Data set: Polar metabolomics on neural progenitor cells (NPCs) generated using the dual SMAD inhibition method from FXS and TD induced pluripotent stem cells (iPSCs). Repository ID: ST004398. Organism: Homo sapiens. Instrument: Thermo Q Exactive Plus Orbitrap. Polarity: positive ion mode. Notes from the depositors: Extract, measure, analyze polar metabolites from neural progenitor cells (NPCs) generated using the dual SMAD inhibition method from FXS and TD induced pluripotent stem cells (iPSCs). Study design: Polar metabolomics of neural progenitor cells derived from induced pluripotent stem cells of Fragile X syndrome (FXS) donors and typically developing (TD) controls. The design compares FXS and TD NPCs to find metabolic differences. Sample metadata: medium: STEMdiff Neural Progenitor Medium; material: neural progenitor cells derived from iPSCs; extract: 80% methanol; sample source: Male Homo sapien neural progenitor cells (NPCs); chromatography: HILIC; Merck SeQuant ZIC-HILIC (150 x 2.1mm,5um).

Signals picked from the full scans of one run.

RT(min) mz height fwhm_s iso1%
9.45 179.049 1.4e5 44 -
9.45 310.096 1.2e5 43 -
9.45 642.878 7.9e4 6 -
9.45 503.866 6.3e4 11 -
9.45 198.112 5.9e4 13 -
9.45 210.149 5.0e4 17 -
9.45 226.122 4.6e4 13 -
9.47 204.087 6.5e5 14 -
9.47 138.055 3.6e5 14 -
9.47 599.836 2.5e5 11 -
9.47 221.077 2.5e5 13 -
9.47 519.870 1.5e5 11 -
9.47 430.862 1.1e5 23 -
9.47 373.911 9.5e4 24 -
9.47 238.180 8.8e4 73 -
9.47 621.818 8.1e4 11 -
9.47 267.159 7.1e4 30 -
9.47 701.783 7.0e4 6 -
9.47 164.093 6.6e4 39 -
9.47 708.256 6.1e4 9 -
9.47 172.146 4.9e4 29 -
9.50 235.092 4.4e5 13 -
9.50 190.050 6.3e4 31 -
9.50 153.066 5.7e4 31 -
9.50 240.054 5.4e4 13 -
9.50 173.128 4.6e4 19 -
9.50 200.128 4.5e4 26 -
9.52 98.985 6.4e5 10 -
9.52 433.887 3.6e5 14 -
9.52 217.082 3.2e5 13 -
9.52 263.124 2.9e5 11 -
9.52 146.980 1.6e5 19 -
9.52 311.090 1.5e5 23 -
9.52 269.099 1.2e5 142 -
9.52 88.040 6.8e4 20 -
9.52 794.703 5.8e4 9 -
9.52 115.051 4.7e4 10 -
9.52 139.050 4.7e4 24 -
9.54 209.059 2.7e5 19 -
9.54 556.793 2.4e5 13 -
